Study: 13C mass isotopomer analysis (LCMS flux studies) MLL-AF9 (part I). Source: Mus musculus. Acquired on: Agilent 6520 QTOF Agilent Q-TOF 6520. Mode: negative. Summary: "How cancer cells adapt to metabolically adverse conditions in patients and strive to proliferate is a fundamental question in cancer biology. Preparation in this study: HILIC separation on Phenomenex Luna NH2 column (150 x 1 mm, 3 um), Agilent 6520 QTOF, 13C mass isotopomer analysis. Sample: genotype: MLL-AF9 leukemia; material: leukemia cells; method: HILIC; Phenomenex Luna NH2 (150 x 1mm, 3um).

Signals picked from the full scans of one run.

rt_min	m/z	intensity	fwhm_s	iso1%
14.87	472.245	1.9e3	25	-
14.87	417.183	1.3e3	21	-
14.89	388.131	2.7e3	32	-
14.89	305.080	1.3e3	15	-
14.91	332.915	4.7e3	33	-
14.91	231.097	4.0e3	7	-
14.91	372.135	1.8e3	31	-
14.91	195.809	1.6e3	60	-
14.91	248.045	1.5e3	12	-
14.91	333.109	1.4e3	11	-
14.92	260.918	3.5e3	35	-
14.92	501.261	2.2e3	92	-
14.92	358.137	2.0e3	6	-
14.92	788.331	1.8e3	8	63
14.92	346.124	1.4e3	8	-
14.94	217.082	3.8e3	4	-
14.94	329.922	2.3e3	51	-
14.94	270.939	1.6e3	18	-
14.94	311.909	1.4e3	56	-
14.94	315.107	1.3e3	9	-
14.96	345.090	4.1e3	33	-
14.96	470.253	2.9e3	41	-
14.96	331.104	2.7e3	25	-
14.96	271.148	2.4e3	7	-
14.96	129.091	1.4e3	13	-
14.96	225.044	1.3e3	7	-
14.97	315.040	4.3e3	10	-
14.97	283.263	2.2e3	64	-
14.97	279.096	1.2e3	14	-
14.99	405.155	2.9e3	112	-
14.99	275.091	2.8e3	7	-
14.99	515.282	2.0e3	10	-
14.99	489.272	1.8e3	61	-
14.99	389.124	1.8e3	16	-
14.99	157.084	1.6e3	11	-
14.99	258.075	1.5e3	8	-
14.99	326.036	1.4e3	16	-
15.01	399.050	2.5e3	30	-
15.01	329.085	2.2e3	18	-
15.01	244.068	2.0e3	6	-
15.01	513.293	1.6e3	55	-
15.01	423.092	1.5e3	19	-
15.01	275.934	1.2e3	21	-
15.02	329.030	4.9e3	10	-
15.02	291.082	4.6e3	7	-
15.02	201.108	2.4e3	12	-
15.02	210.006	2.0e3	8	-
15.02	380.905	1.8e3	48	-
15.02	304.065	1.8e3	27	-
15.02	330.079	1.8e3	14	-
15.02	260.088	1.6e3	12	-
15.02	199.073	1.4e3	5	-
15.02	127.050	1.4e3	11	-
15.02	502.257	1.3e3	8	-
15.04	144.065	3.1e3	7	-
15.04	195.028	2.3e3	8	-
15.04	347.095	1.9e3	24	-
15.04	317.097	1.7e3	22	-
15.04	473.180	1.6e3	11	-
15.04	285.097	1.4e3	18	-
15.04	531.279	1.4e3	24	-
15.04	316.061	1.3e3	12	-
15.06	219.072	3.8e3	11	-
15.06	233.079	2.9e3	11	-
15.06	529.284	1.8e3	140	-
15.06	170.046	1.6e3	6	-
15.06	173.006	1.5e3	9	-
15.06	527.273	1.3e3	31	-
15.06	360.140	1.3e3	18	-
15.06	545.284	1.3e3	25	-
15.06	488.261	1.2e3	19	-
15.07	515.279	2.0e3	14	-
15.09	195.032	1.6e3	11	-
15.09	200.057	1.3e3	9	-
15.11	156.030	4.5e3	7	-
15.11	204.050	3.9e3	8	-
15.11	173.084	3.1e3	5	-
15.11	132.032	2.1e3	6	-
15.12	189.075	2.8e3	5	-
15.12	274.058	2.1e3	5	-
15.12	423.152	1.8e3	7	-
15.12	59.014	1.7e3	30	-
15.12	159.065	1.6e3	7	-
15.12	336.900	1.6e3	9	-
15.12	502.250	1.5e3	34	-
15.12	460.227	1.2e3	28	-
15.14	145.052	4.6e3	7	-
15.14	177.035	1.7e3	13	-
15.16	168.981	3.2e3	9	-
15.16	85.030	1.8e3	5	-
15.16	271.152	1.6e3	4	-
15.16	417.188	1.2e3	8	-
15.17	207.067	3.0e3	21	-
15.17	205.062	1.3e3	10	-
15.17	141.018	1.2e3	9	-
15.19	255.232	3.0e3	176	-
15.19	436.947	1.4e3	9	-
15.19	68.051	1.4e3	5	-
15.22	367.084	1.7e3	16	-
15.24	138.987	3.2e3	7	-
15.24	73.029	2.0e3	8	-
15.26	386.968	2.6e3	8	23
15.26	159.010	1.6e3	7	-
15.26	547.164	1.5e3	11	52
15.27	322.044	2.0e3	8	-
15.27	206.936	1.5e3	8	-
15.29	195.810	1.4e3	70	-
15.31	314.963	2.9e3	14	-
15.31	367.087	2.0e3	10	25
15.32	197.153	2.7e3	11	-
15.34	572.079	3.0e3	9	23
15.36	192.963	1.9e3	12	-
15.36	436.949	1.8e3	8	-
15.37	132.029	3.4e3	6	-
15.37	157.122	2.2e3	196	-
15.37	431.174	1.2e3	14	-
15.37	231.086	1.2e3	9	-
15.37	142.048	1.2e3	11	-
15.39	85.030	2.7e3	10	-
15.39	997.012	1.5e3	24	-
15.39	444.234	1.4e3	39	-
15.39	313.906	1.2e3	7	-
15.39	474.225	1.2e3	12	-
15.41	138.973	5.0e3	6	-
15.41	348.087	3.2e3	12	-
15.41	253.036	2.4e3	8	-
15.41	274.058	2.1e3	6	-
15.41	173.005	2.1e3	10	-
15.41	223.028	2.1e3	7	-
15.41	248.043	1.5e3	15	-
15.41	517.268	1.3e3	26	-
15.41	488.269	1.2e3	27	-
15.41	423.094	1.2e3	11	-
15.41	364.083	1.2e3	12	-
15.41	163.023	1.2e3	5	-
15.42	378.097	4.6e3	12	22
15.42	519.109	4.6e3	13	-
15.42	318.081	2.4e3	7	-
15.42	635.247	1.9e3	99	-
15.42	329.920	1.7e3	10	-
15.42	291.089	1.6e3	9	-
15.42	399.053	1.5e3	11	-
15.44	625.046	3.4e3	6	43
15.44	345.089	3.0e3	13	29
15.44	302.533	2.9e3	9	-
15.44	276.933	2.6e3	15	-
15.44	295.093	2.1e3	7	-
15.44	210.933	2.1e3	13	-
15.44	644.025	2.0e3	7	-
15.44	917.827	1.3e3	7	106
15.44	330.081	1.3e3	12	-
15.46	679.997	4.6e3	9	31
15.46	563.068	3.2e3	7	27
15.46	710.049	3.1e3	8	27
15.46	318.076	2.1e3	9	-
15.46	454.109	1.9e3	14	-
15.46	327.033	1.8e3	10	-
15.46	494.045	1.4e3	8	-
15.46	326.035	1.4e3	6	-
15.46	288.068	1.4e3	12	-
15.46	210.970	1.3e3	9	-
15.46	684.049	1.3e3	11	-
15.46	422.107	1.2e3	10	-
15.47	784.151	4.8e3	9	45
15.47	272.088	2.9e3	17	-
15.47	143.070	2.6e3	9	-
15.47	336.900	1.8e3	12	-
15.47	115.076	1.6e3	34	-
15.47	261.058	1.4e3	9	-
15.49	154.941	4.4e3	6	-
15.49	232.921	3.3e3	8	-
15.49	187.060	2.9e3	7	-
15.49	195.031	2.1e3	38	-
15.49	157.049	1.6e3	7	-
15.51	143.106	1.7e3	42	-
15.51	113.061	1.2e3	8	-
15.52	618.085	2.8e3	8	-
15.52	384.978	2.5e3	6	-
15.52	638.970	2.0e3	9	31
15.52	128.034	1.5e3	56	-
15.52	314.961	1.4e3	6	-
15.54	306.989	3.2e3	8	-
15.54	146.045	2.8e3	10	-
15.54	265.082	2.2e3	8	-
15.54	323.032	2.2e3	7	-
15.54	212.963	1.9e3	8	-
15.54	459.029	1.8e3	6	-
15.54	291.083	1.6e3	6	-
15.56	587.029	2.8e3	9	-
15.56	401.026	2.2e3	5	-
15.57	252.915	3.3e3	6	-
15.57	268.973	2.1e3	4	-
15.59	664.115	4.3e3	9	27
15.59	386.999	2.5e3	5	-
15.59	174.986	1.5e3	8	-
15.59	156.930	1.3e3	4	-
15.59	669.021	1.2e3	7	-
15.61	404.042	3.2e3	7	-
15.62	321.050	4.1e3	8	-
15.62	192.958	2.9e3	37	-
